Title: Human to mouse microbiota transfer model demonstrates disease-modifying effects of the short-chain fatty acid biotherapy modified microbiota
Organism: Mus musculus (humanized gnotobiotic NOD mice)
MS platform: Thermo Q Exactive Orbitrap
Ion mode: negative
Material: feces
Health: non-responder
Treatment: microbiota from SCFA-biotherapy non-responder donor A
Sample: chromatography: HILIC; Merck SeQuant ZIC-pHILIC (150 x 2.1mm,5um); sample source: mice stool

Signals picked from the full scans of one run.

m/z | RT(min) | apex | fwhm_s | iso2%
284.125 | 10.64 | 3.2e5 | 15 | -
217.082 | 10.64 | 3.2e5 | 29 | -
103.040 | 10.64 | 3.0e5 | 30 | -
315.120 | 10.64 | 2.7e5 | 5 | -
238.072 | 10.65 | 1.5e6 | 35 | -
268.060 | 10.65 | 8.1e5 | 22 | -
229.082 | 10.65 | 4.9e5 | 22 | -
93.045 | 10.65 | 4.7e5 | 27 | -
244.127 | 10.65 | 4.2e5 | 10 | -
209.103 | 10.65 | 4.1e5 | 10 | -
306.119 | 10.65 | 3.8e5 | 38 | -
300.139 | 10.65 | 3.5e5 | 23 | -
206.950 | 10.65 | 3.5e5 | 32 | -
213.099 | 10.65 | 3.3e5 | 5 | -
262.036 | 10.65 | 3.2e5 | 9 | -
208.028 | 10.65 | 2.9e5 | 9 | -
213.040 | 10.65 | 2.7e5 | 36 | -
149.045 | 10.67 | 1.7e6 | 22 | -
162.077 | 10.67 | 8.2e5 | 22 | -
342.149 | 10.67 | 8.1e5 | 14 | -
297.036 | 10.67 | 7.6e5 | 15 | -
363.128 | 10.67 | 5.2e5 | 7 | -
165.066 | 10.67 | 3.4e5 | 16 | -
411.202 | 10.67 | 3.2e5 | 13 | -
595.129 | 10.68 | 2.0e6 | 28 | -
187.072 | 10.68 | 1.2e6 | 33 | -
331.117 | 10.68 | 9.5e5 | 15 | -
142.543 | 10.68 | 7.7e5 | 12 | -
215.103 | 10.68 | 3.1e5 | 15 | -
325.095 | 10.68 | 2.8e5 | 5 | -
108.045 | 10.68 | 2.6e5 | 35 | -
286.109 | 10.68 | 2.5e5 | 11 | -
325.114 | 10.70 | 1.9e6 | 15 | -
409.124 | 10.70 | 1.2e6 | 14 | -
339.072 | 10.70 | 1.1e6 | 15 | -
258.061 | 10.70 | 6.1e5 | 32 | -
162.049 | 10.70 | 4.9e5 | 22 | -
221.012 | 10.70 | 4.8e5 | 9 | -
298.105 | 10.70 | 4.6e5 | 8 | -
136.040 | 10.70 | 3.4e5 | 6 | -
184.098 | 10.70 | 2.8e5 | 5 | -
274.093 | 10.71 | 1.4e6 | 55 | -
463.087 | 10.71 | 7.3e5 | 19 | -
579.145 | 10.71 | 6.8e5 | 12 | -
189.088 | 10.71 | 6.6e5 | 10 | -
328.151 | 10.71 | 5.6e5 | 19 | -
180.066 | 10.71 | 5.2e5 | 13 | -
169.017 | 10.71 | 4.7e5 | 14 | -
145.050 | 10.71 | 4.7e5 | 41 | -
250.093 | 10.71 | 3.3e5 | 14 | -
297.061 | 10.73 | 1.8e6 | 25 | -
224.093 | 10.73 | 6.7e5 | 23 | -
174.040 | 10.73 | 4.6e5 | 9 | -
329.102 | 10.73 | 4.5e5 | 23 | -
151.040 | 10.74 | 2.0e6 | 12 | -
166.054 | 10.74 | 1.6e6 | 263 | -
157.061 | 10.74 | 7.1e5 | 29 | -
327.119 | 10.74 | 5.3e5 | 18 | -
273.110 | 10.74 | 3.6e5 | 14 | -
206.102 | 10.76 | 1.2e6 | 16 | -
180.981 | 10.76 | 1.2e6 | 15 | -
215.082 | 10.76 | 9.7e5 | 16 | -
237.098 | 10.76 | 8.4e5 | 36 | -
304.103 | 10.76 | 6.1e5 | 60 | -
265.093 | 10.76 | 5.9e5 | 12 | -
188.100 | 10.76 | 4.8e5 | 17 | -
293.088 | 10.76 | 4.6e5 | 28 | -
87.008 | 10.76 | 3.7e5 | 17 | -
268.020 | 10.77 | 2.2e6 | 18 | -
438.103 | 10.77 | 1.4e6 | 12 | -
169.050 | 10.77 | 1.1e6 | 16 | -
368.097 | 10.77 | 8.2e5 | 12 | -
432.059 | 10.77 | 7.1e5 | 12 | -
118.029 | 10.77 | 5.3e5 | 15 | -
322.093 | 10.77 | 5.1e5 | 17 | -
279.109 | 10.77 | 4.6e5 | 25 | -
178.043 | 10.77 | 3.2e5 | 7 | -
288.108 | 10.79 | 1.0e6 | 45 | -
153.029 | 10.79 | 6.2e5 | 10 | -
144.045 | 10.79 | 6.0e5 | 14 | -
192.998 | 10.79 | 4.7e5 | 13 | -
197.056 | 10.79 | 4.7e5 | 17 | -
132.045 | 10.79 | 3.5e5 | 9 | -
155.010 | 10.79 | 3.1e5 | 9 | -
282.029 | 10.80 | 2.6e6 | 14 | -
435.080 | 10.80 | 2.5e6 | 11 | -
229.018 | 10.80 | 2.4e6 | 21 | -
94.980 | 10.80 | 2.0e6 | 32 | -
433.088 | 10.80 | 1.0e6 | 13 | -
398.054 | 10.80 | 8.9e5 | 11 | -
225.077 | 10.80 | 7.2e5 | 21 | -
194.056 | 10.80 | 6.8e5 | 24 | -
384.094 | 10.80 | 6.1e5 | 7 | -
457.061 | 10.80 | 5.8e5 | 10 | -
263.078 | 10.80 | 5.7e5 | 75 | -
199.072 | 10.80 | 5.7e5 | 11 | -
392.098 | 10.80 | 5.1e5 | 11 | -
262.003 | 10.80 | 4.9e5 | 8 | -
188.035 | 10.82 | 2.2e6 | 15 | -
474.125 | 10.82 | 2.1e6 | 11 | -
147.032 | 10.82 | 1.6e6 | 14 | -
123.902 | 10.82 | 1.4e6 | 251 | -
303.072 | 10.82 | 1.0e6 | 24 | -
434.075 | 10.82 | 7.5e5 | 13 | -
115.003 | 10.82 | 7.0e5 | 30 | -
207.086 | 10.82 | 5.9e5 | 6 | -
256.094 | 10.82 | 5.7e5 | 40 | -
290.003 | 10.82 | 5.4e5 | 12 | -
92.065 | 10.82 | 4.1e5 | 15 | -
278.124 | 10.82 | 3.5e5 | 7 | -
339.092 | 10.82 | 3.2e5 | 10 | -
244.019 | 10.83 | 1.4e6 | 14 | -
248.122 | 10.83 | 8.7e5 | 22 | -
451.219 | 10.83 | 8.6e5 | 12 | -
225.106 | 10.83 | 8.0e5 | 12 | -
389.155 | 10.83 | 7.2e5 | 39 | -
134.061 | 10.83 | 6.7e5 | 12 | -
308.080 | 10.83 | 5.7e5 | 19 | -
196.061 | 10.83 | 5.3e5 | 28 | -
96.959 | 10.83 | 4.4e5 | 14 | -
496.107 | 10.85 | 1.4e6 | 11 | -
293.114 | 10.85 | 7.8e5 | 18 | -
535.153 | 10.85 | 6.7e5 | 9 | -
185.057 | 10.85 | 6.5e5 | 24 | -
397.161 | 10.85 | 5.9e5 | 26 | -
290.058 | 10.85 | 3.6e5 | 6 | -
114.019 | 10.85 | 3.4e5 | 9 | -
152.533 | 10.86 | 1.9e6 | 15 | -
187.061 | 10.86 | 1.5e6 | 36 | -
248.077 | 10.86 | 9.1e5 | 25 | -
318.083 | 10.86 | 6.7e5 | 15 | -
140.043 | 10.86 | 4.7e5 | 19 | -
476.119 | 10.86 | 4.1e5 | 16 | -
223.083 | 10.86 | 3.8e5 | 21 | -
351.055 | 10.88 | 2.1e6 | 13 | -
350.071 | 10.88 | 6.5e5 | 15 | -
131.035 | 10.88 | 6.1e5 | 26 | -
128.071 | 10.88 | 5.3e5 | 18 | -
214.082 | 10.88 | 3.9e5 | 6 | -
289.055 | 10.89 | 2.8e6 | 14 | -
307.065 | 10.89 | 1.3e6 | 17 | -
171.102 | 10.89 | 9.1e5 | 35 | -
196.028 | 10.89 | 8.5e5 | 13 | -
271.095 | 10.89 | 7.4e5 | 19 | -
267.090 | 10.89 | 6.7e5 | 13 | -
276.097 | 10.89 | 6.7e5 | 15 | -
188.100 | 10.89 | 4.2e5 | 7 | -
173.045 | 10.91 | 3.4e5 | 6 | -
157.013 | 10.91 | 3.1e5 | 8 | -
212.104 | 10.91 | 2.2e5 | 5 | -
181.087 | 10.92 | 5.0e5 | 15 | -
211.061 | 10.92 | 2.9e5 | 15 | -
180.078 | 10.92 | 2.8e5 | 13 | -
272.125 | 10.94 | 1.6e6 | 25 | -
296.100 | 10.94 | 3.1e5 | 24 | -
270.110 | 10.94 | 3.0e5 | 16 | -
276.037 | 10.95 | 3.7e5 | 7 | -
219.175 | 10.95 | 3.6e5 | 13 | -
213.042 | 10.95 | 2.4e5 | 21 | -
260.077 | 10.97 | 1.1e6 | 46 | -
329.047 | 10.97 | 8.5e5 | 17 | -
365.098 | 10.97 | 6.9e5 | 19 | -
739.494 | 10.97 | 3.4e5 | 30 | -
282.252 | 10.97 | 3.3e5 | 36 | -
390.152 | 10.97 | 3.0e5 | 14 | -
108.050 | 10.97 | 2.7e5 | 6 | -
202.035 | 10.97 | 2.5e5 | 7 | -
382.136 | 10.97 | 2.4e5 | 8 | -
319.048 | 10.97 | 2.4e5 | 5 | -
534.240 | 10.97 | 2.3e5 | 14 | -
221.030 | 10.97 | 2.1e5 | 11 | -
127.897 | 10.97 | 2.0e5 | 86 | -
283.093 | 10.98 | 4.6e5 | 11 | -
247.082 | 10.98 | 4.4e5 | 29 | -
277.217 | 10.98 | 2.8e5 | 31 | -
186.049 | 10.98 | 2.5e5 | 12 | -
180.066 | 10.98 | 2.2e5 | 16 | -
383.143 | 10.98 | 2.1e5 | 6 | -
255.098 | 10.98 | 2.1e5 | 5 | -
361.143 | 10.98 | 2.1e5 | 16 | -
146.046 | 11.00 | 8.7e5 | 29 | -
131.090 | 11.00 | 4.3e5 | 17 | -
309.145 | 11.00 | 4.2e5 | 14 | -
273.087 | 11.00 | 3.7e5 | 11 | -
163.040 | 11.00 | 3.4e5 | 15 | -
361.112 | 11.00 | 3.4e5 | 15 | -
248.018 | 11.00 | 3.2e5 | 7 | -
214.045 | 11.00 | 3.0e5 | 16 | -
130.051 | 11.00 | 2.9e5 | 34 | -
365.142 | 11.00 | 2.6e5 | 11 | -
199.061 | 11.00 | 2.2e5 | 26 | -
175.024 | 11.01 | 8.7e5 | 16 | -
211.028 | 11.01 | 2.3e5 | 12 | -
215.075 | 11.01 | 2.2e5 | 15 | -
182.013 | 11.03 | 8.5e5 | 15 | -
254.103 | 11.03 | 6.7e5 | 32 | -
120.050 | 11.03 | 5.1e5 | 18 | -
227.004 | 11.03 | 3.8e5 | 8 | -
373.175 | 11.03 | 3.7e5 | 18 | -
191.020 | 11.03 | 3.4e5 | 17 | -
315.120 | 11.03 | 3.2e5 | 37 | -
328.103 | 11.03 | 2.9e5 | 47 | -
346.113 | 11.03 | 2.6e5 | 61 | -
173.009 | 11.03 | 2.2e5 | 12 | -
185.045 | 11.05 | 2.4e6 | 16 | -
323.077 | 11.05 | 5.4e5 | 31 | -
144.030 | 11.05 | 3.8e5 | 14 | -
224.058 | 11.05 | 3.1e5 | 13 | -
387.108 | 11.05 | 3.1e5 | 16 | -
232.054 | 11.05 | 2.6e5 | 14 | -
329.085 | 11.05 | 2.2e5 | 7 | -
137.104 | 11.06 | 2.2e6 | 18 | -
176.056 | 11.06 | 1.6e6 | 16 | -
276.073 | 11.06 | 1.3e6 | 18 | -
277.129 | 11.06 | 7.5e5 | 30 | -
275.077 | 11.06 | 5.3e5 | 21 | -
261.061 | 11.06 | 4.8e5 | 21 | -
182.057 | 11.06 | 3.4e5 | 21 | -
292.082 | 11.06 | 2.5e5 | 17 | -
204.059 | 11.06 | 2.5e5 | 13 | -
236.055 | 11.06 | 2.0e5 | 12 | -
125.900 | 11.08 | 8.1e5 | 308 | -
211.072 | 11.08 | 5.2e5 | 21 | -
137.024 | 11.08 | 4.0e5 | 15 | -
207.086 | 11.08 | 4.0e5 | 16 | -
219.051 | 11.08 | 3.4e5 | 39 | -
198.040 | 11.08 | 2.9e5 | 17 | -
360.141 | 11.09 | 1.0e6 | 19 | -
261.134 | 11.09 | 6.8e5 | 13 | -
307.104 | 11.09 | 6.4e5 | 24 | -
241.083 | 11.09 | 3.3e5 | 16 | -
207.030 | 11.09 | 3.2e5 | 20 | -
303.145 | 11.09 | 2.7e5 | 58 | -
298.056 | 11.09 | 2.6e5 | 11 | -
310.093 | 11.09 | 2.4e5 | 93 | -
313.140 | 11.09 | 2.0e5 | 6 | -
214.072 | 11.11 | 2.6e6 | 27 | -
203.056 | 11.11 | 2.1e6 | 22 | -
283.130 | 11.11 | 6.1e5 | 14 | -
245.114 | 11.11 | 4.7e5 | 40 | -
135.066 | 11.11 | 4.4e5 | 31 | -
283.264 | 11.11 | 3.2e5 | 137 | -
136.040 | 11.11 | 2.6e5 | 24 | -
138.019 | 11.11 | 2.5e5 | 21 | -
225.039 | 11.11 | 2.3e5 | 20 | -
369.141 | 11.11 | 2.0e5 | 13 | -
373.075 | 11.11 | 2.0e5 | 6 | -
204.030 | 11.12 | 1.6e6 | 16 | -
230.076 | 11.12 | 7.6e5 | 20 | -
565.118 | 11.12 | 5.9e5 | 20 | -
301.140 | 11.12 | 4.8e5 | 17 | -
117.019 | 11.12 | 4.7e5 | 42 | -
282.057 | 11.12 | 3.8e5 | 23 | -
186.041 | 11.12 | 2.2e5 | 25 | -
174.077 | 11.14 | 4.3e5 | 21 | -
323.122 | 11.14 | 3.9e5 | 20 | -
213.077 | 11.14 | 2.7e5 | 95 | -
140.049 | 11.14 | 2.6e5 | 11 | -
259.071 | 11.15 | 4.3e5 | 12 | -
234.052 | 11.15 | 3.7e5 | 16 | -
246.061 | 11.15 | 3.6e5 | 21 | -
291.072 | 11.15 | 3.4e5 | 15 | -
383.078 | 11.15 | 2.3e5 | 13 | -
171.077 | 11.15 | 2.0e5 | 19 | -
332.077 | 11.17 | 6.9e5 | 19 | -
285.061 | 11.17 | 4.7e5 | 26 | -
252.087 | 11.17 | 4.4e5 | 46 | -
181.060 | 11.17 | 2.7e5 | 29 | -
216.060 | 11.17 | 2.5e5 | 21 | -
243.061 | 11.17 | 2.4e5 | 23 | -
306.019 | 11.17 | 2.0e5 | 9 | -
218.066 | 11.18 | 1.2e6 | 26 | -
189.034 | 11.18 | 1.2e6 | 18 | -
197.012 | 11.18 | 7.8e5 | 15 | -
305.160 | 11.18 | 2.4e5 | 19 | -
137.035 | 11.20 | 1.5e6 | 21 | -
273.061 | 11.20 | 1.0e6 | 46 | -
266.027 | 11.20 | 5.2e5 | 14 | -
212.093 | 11.20 | 3.1e5 | 20 | -
116.072 | 11.21 | 2.1e6 | 16 | -
284.045 | 11.21 | 1.0e6 | 16 | -
167.002 | 11.21 | 7.3e5 | 13 | -
172.025 | 11.21 | 2.6e5 | 15 | -
342.118 | 11.21 | 2.5e5 | 16 | -
159.037 | 11.21 | 2.5e5 | 19 | -
202.018 | 11.23 | 2.8e6 | 15 | 5
175.061 | 11.23 | 1.5e6 | 34 | -
178.073 | 11.23 | 9.7e5 | 19 | -
347.113 | 11.23 | 8.2e5 | 26 | -
123.056 | 11.23 | 3.5e5 | 27 | -
242.066 | 11.23 | 3.5e5 | 30 | -
184.025 | 11.23 | 2.9e5 | 28 | -
266.066 | 11.23 | 2.2e5 | 34 | -
126.056 | 11.23 | 2.1e5 | 58 | -
382.136 | 11.23 | 2.0e5 | 16 | -
244.045 | 11.24 | 2.3e6 | 16 | -
314.087 | 11.24 | 3.5e5 | 39 | -
118.942 | 11.24 | 2.5e5 | 12 | -
300.120 | 11.26 | 8.5e5 | 44 | -
122.975 | 11.26 | 8.2e5 | 14 | -
319.060 | 11.26 | 7.2e5 | 16 | -
157.050 | 11.26 | 5.1e5 | 38 | -
421.135 | 11.26 | 3.9e5 | 41 | -
217.119 | 11.26 | 3.3e5 | 10 | -
232.082 | 11.27 | 1.3e6 | 41 | -
281.114 | 11.27 | 9.2e5 | 35 | -
180.059 | 11.27 | 9.2e5 | 24 | -
176.002 | 11.27 | 5.3e5 | 15 | -
253.071 | 11.27 | 4.3e5 | 44 | -
152.035 | 11.27 | 3.2e5 | 16 | -
153.019 | 11.27 | 3.1e5 | 23 | -
397.185 | 11.27 | 2.9e5 | 16 | -
245.103 | 11.27 | 2.7e5 | 35 | -
239.057 | 11.27 | 2.6e5 | 30 | -
180.028 | 11.29 | 6.8e5 | 18 | -
188.056 | 11.29 | 5.5e5 | 27 | -
181.017 | 11.29 | 5.3e5 | 11 | -
236.114 | 11.29 | 4.2e5 | 18 | -
264.109 | 11.29 | 3.7e5 | 24 | -
366.166 | 11.29 | 2.4e5 | 18 | -
149.072 | 11.29 | 2.3e5 | 20 | -
470.188 | 11.29 | 2.2e5 | 23 | -
197.093 | 11.29 | 2.0e5 | 28 | -
319.082 | 11.30 | 1.2e6 | 20 | -
156.078 | 11.30 | 2.4e5 | 14 | -
196.028 | 11.30 | 2.3e5 | 16 | -
449.129 | 11.32 | 6.9e5 | 17 | -
214.083 | 11.32 | 4.8e5 | 16 | -
242.028 | 11.32 | 2.1e5 | 13 | -
261.040 | 11.32 | 2.0e5 | 36 | -
150.056 | 11.33 | 2.5e5 | 36 | -
301.056 | 11.33 | 2.1e5 | 24 | -
223.046 | 11.35 | 3.9e5 | 29 | -
385.081 | 11.35 | 3.4e5 | 14 | -
168.066 | 11.35 | 2.5e5 | 29 | -
339.071 | 11.35 | 2.5e5 | 20 | -
355.150 | 11.35 | 2.4e5 | 42 | -
193.017 | 11.36 | 5.6e5 | 12 | -
171.066 | 11.36 | 4.8e5 | 31 | -
189.088 | 11.36 | 3.0e5 | 26 | -
299.089 | 11.36 | 2.2e5 | 14 | -
154.057 | 11.38 | 3.9e5 | 14 | -
350.120 | 11.38 | 2.6e5 | 18 | -
273.081 | 11.38 | 2.1e5 | 15 | -
234.098 | 11.38 | 2.0e5 | 36 | -
282.029 | 11.39 | 9.5e5 | 13 | -
320.099 | 11.39 | 4.2e5 | 23 | -
355.101 | 11.39 | 2.9e5 | 20 | -
292.104 | 11.41 | 2.2e6 | 33 | -
357.142 | 11.41 | 5.4e5 | 21 | -
219.087 | 11.41 | 4.2e5 | 37 | -
173.057 | 11.41 | 3.4e5 | 79 | -
201.051 | 11.41 | 2.4e5 | 39 | -
181.050 | 11.43 | 1.4e6 | 16 | -
171.052 | 11.43 | 3.2e5 | 13 | -
87.009 | 11.43 | 2.4e5 | 89 | -
349.114 | 11.43 | 2.4e5 | 20 | -
177.028 | 11.43 | 2.2e5 | 14 | -
239.092 | 11.44 | 2.0e6 | 47 | -
172.098 | 11.44 | 1.5e6 | 42 | -
269.114 | 11.44 | 5.5e5 | 41 | -
389.173 | 11.44 | 4.7e5 | 16 | -
184.073 | 11.44 | 2.8e5 | 18 | -
241.071 | 11.44 | 2.3e5 | 84 | -
219.077 | 11.44 | 2.3e5 | 19 | -
257.066 | 11.46 | 7.8e5 | 34 | -
143.059 | 11.47 | 7.7e5 | 15 | -
325.153 | 11.47 | 3.4e5 | 35 | -
150.042 | 11.47 | 2.8e5 | 16 | -
267.047 | 11.49 | 5.6e5 | 16 | -
293.108 | 11.49 | 3.1e5 | 7 | -
349.089 | 11.49 | 2.3e5 | 23 | -
209.012 | 11.50 | 5.2e5 | 26 | -
185.093 | 11.50 | 3.2e5 | 21 | -
169.018 | 11.50 | 3.1e5 | 15 | -
236.023 | 11.50 | 2.4e5 | 17 | -
432.150 | 11.50 | 2.2e5 | 41 | -
309.107 | 11.52 | 4.0e5 | 37 | -
327.072 | 11.53 | 1.1e6 | 18 | -
172.061 | 11.53 | 8.2e5 | 19 | -
292.049 | 11.53 | 7.9e5 | 16 | -
199.025 | 11.53 | 3.6e5 | 18 | -
239.067 | 11.53 | 2.9e5 | 17 | -
227.067 | 11.53 | 2.8e5 | 24 | -
276.050 | 11.53 | 2.2e5 | 20 | -
258.109 | 11.55 | 5.1e5 | 37 | -
365.144 | 11.55 | 4.0e5 | 16 | -
146.966 | 11.55 | 3.9e5 | 12 | -
275.089 | 11.55 | 3.6e5 | 39 | -
203.013 | 11.55 | 3.2e5 | 11 | -
222.070 | 11.55 | 2.2e5 | 16 | -
514.324 | 11.56 | 2.4e6 | 25 | 6
186.077 | 11.56 | 6.4e5 | 86 | -
403.103 | 11.56 | 4.6e5 | 19 | -
345.098 | 11.56 | 3.0e5 | 16 | -
348.096 | 11.56 | 2.7e5 | 13 | -
187.025 | 11.56 | 2.6e5 | 24 | -
215.110 | 11.56 | 2.4e5 | 14 | -
577.327 | 11.56 | 2.3e5 | 13 | -
208.061 | 11.56 | 2.0e5 | 46 | -
